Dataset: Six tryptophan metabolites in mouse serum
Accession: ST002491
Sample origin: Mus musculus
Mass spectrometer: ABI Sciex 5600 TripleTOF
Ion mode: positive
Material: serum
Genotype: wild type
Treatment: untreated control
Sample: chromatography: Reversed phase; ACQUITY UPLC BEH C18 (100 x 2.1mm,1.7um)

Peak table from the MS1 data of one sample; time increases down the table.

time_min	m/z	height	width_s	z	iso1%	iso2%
16.79	453.3060	3.7e2	24	-	-	-
16.79	90.5063	3.3e2	29	-	-	-
16.79	459.2613	3.1e2	24	-	-	-
16.83	878.5365	1.2e3	19	-	-	-
16.83	431.3888	1.1e3	26	-	-	-
16.83	250.1776	8.3e2	31	-	-	-
16.83	601.4452	7.0e2	10	-	-	-
16.83	614.4863	6.3e2	14	-	-	-
16.83	834.5822	5.9e2	17	-	-	-
16.83	804.0466	5.7e2	24	-	-	-
16.83	504.3446	5.7e2	40	-	-	-
16.83	526.2954	4.4e2	67	-	-	-
16.83	251.1842	4.4e2	45	-	-	-
16.87	832.5811	2.1e3	90	-	-	-
16.87	291.2694	1.6e3	17	-	-	-
16.87	365.1990	1.2e3	14	-	-	-
16.87	788.5433	1.0e3	19	-	-	-
16.87	880.5564	9.3e2	64	1	43	-
16.87	898.5804	6.8e2	40	-	-	-
16.87	682.4669	6.5e2	29	-	-	-
16.87	853.6373	5.8e2	17	-	-	-
16.87	934.5377	5.1e2	36	-	-	-
16.87	624.4499	4.8e2	21	-	-	-
16.87	425.3129	4.3e2	24	-	-	-
16.87	348.2044	3.7e2	26	-	-	-
16.91	293.2849	2.2e3	26	1	24	-
16.91	361.2753	1.5e3	64	1	32	-
16.91	526.4333	1.5e3	19	-	-	-
16.91	794.5302	1.4e3	14	-	-	-
16.91	341.1667	1.3e3	10	-	-	-
16.91	308.1908	1.1e3	7	-	-	-
16.91	267.1622	8.7e2	14	-	-	-
16.91	311.2578	6.2e2	17	-	-	-
16.91	571.4630	6.2e2	14	-	-	-
16.91	745.4851	6.0e2	17	-	-	-
16.91	890.5794	5.8e2	36	-	-	-
16.91	629.4042	4.4e2	14	-	-	-
16.91	594.3774	4.3e2	21	-	-	-
16.95	444.3393	1.3e3	21	-	-	-
16.95	326.3067	9.9e2	12	-	-	-
16.95	892.5363	9.8e2	14	1	66	-
16.95	801.5553	5.9e2	71	-	-	-
16.99	775.5717	7.7e2	17	-	-	-
16.99	350.3280	4.3e2	14	-	-	-
17.03	570.4596	9.1e2	19	-	-	-
17.03	855.5621	6.1e2	17	-	-	-
17.03	217.1055	5.2e2	71	-	-	-
17.03	746.5199	3.4e2	24	-	-	-
17.07	903.4676	7.4e2	19	-	-	-
17.07	803.0437	6.8e2	21	-	-	-
17.07	527.4362	5.6e2	19	-	-	-
17.07	414.7730	5.2e2	17	-	-	-
17.07	434.7663	4.3e2	29	-	-	-
17.07	483.3557	3.9e2	17	-	-	-
17.07	505.3397	3.9e2	17	-	-	-
17.11	487.3621	1.9e3	21	-	-	-
17.11	439.3829	1.4e3	24	-	-	-
17.11	606.4514	1.1e3	19	-	-	-
17.11	419.7449	1.0e3	31	1	35	-
17.11	408.2425	8.4e2	26	-	-	-
17.11	700.4507	7.5e2	24	-	-	-
17.11	924.5176	7.1e2	12	-	-	-
17.11	799.5684	4.9e2	24	-	-	-
17.11	78.9985	2.6e2	17	-	-	-
17.15	288.6718	1.7e3	10	-	-	-
17.15	816.5772	1.4e3	67	1	50	-
17.15	377.3272	1.3e3	26	1	38	-
17.15	622.4097	9.5e2	12	-	-	-
17.15	421.3534	8.3e2	26	-	-	-
17.15	833.5822	7.2e2	21	-	-	-
17.19	385.3482	1.6e3	38	-	-	-
17.19	676.4537	7.5e2	14	-	-	-
17.19	795.5291	7.0e2	17	-	-	-
17.19	858.5918	6.5e2	19	-	-	-
17.19	809.5222	5.7e2	24	-	-	-
17.19	842.5167	5.1e2	14	-	-	-
17.19	338.2191	3.8e2	31	-	-	-
17.23	371.3590	7.7e2	19	-	-	-
17.27	836.5540	8.6e2	21	-	-	-
17.27	138.9765	4.9e2	40	-	-	-
17.31	775.5584	1.0e3	12	-	-	-
17.31	364.2581	9.7e2	33	-	-	-
17.31	825.5851	7.8e2	19	-	-	-
17.31	863.5077	7.8e2	38	-	-	-
17.31	528.3764	7.6e2	21	-	-	-
17.31	359.2019	7.6e2	38	-	-	-
17.31	297.2798	7.1e2	33	-	-	-
17.31	667.2888	6.2e2	26	-	-	-
17.31	243.1210	4.0e2	40	-	-	-
17.34	845.5430	1.6e3	21	-	-	-
17.34	815.5546	1.4e3	26	-	-	-
17.34	336.3274	1.4e3	14	-	-	-
17.34	574.3782	1.3e3	14	-	-	-
17.34	833.5870	1.0e3	21	-	-	-
17.34	395.2655	8.9e2	12	-	-	-
17.34	386.3510	7.3e2	29	-	-	-
17.34	857.5907	7.3e2	19	-	-	-
17.34	150.1277	6.1e2	74	-	-	-
17.34	409.2808	6.0e2	19	-	-	-
17.34	136.1118	4.7e2	43	-	-	-
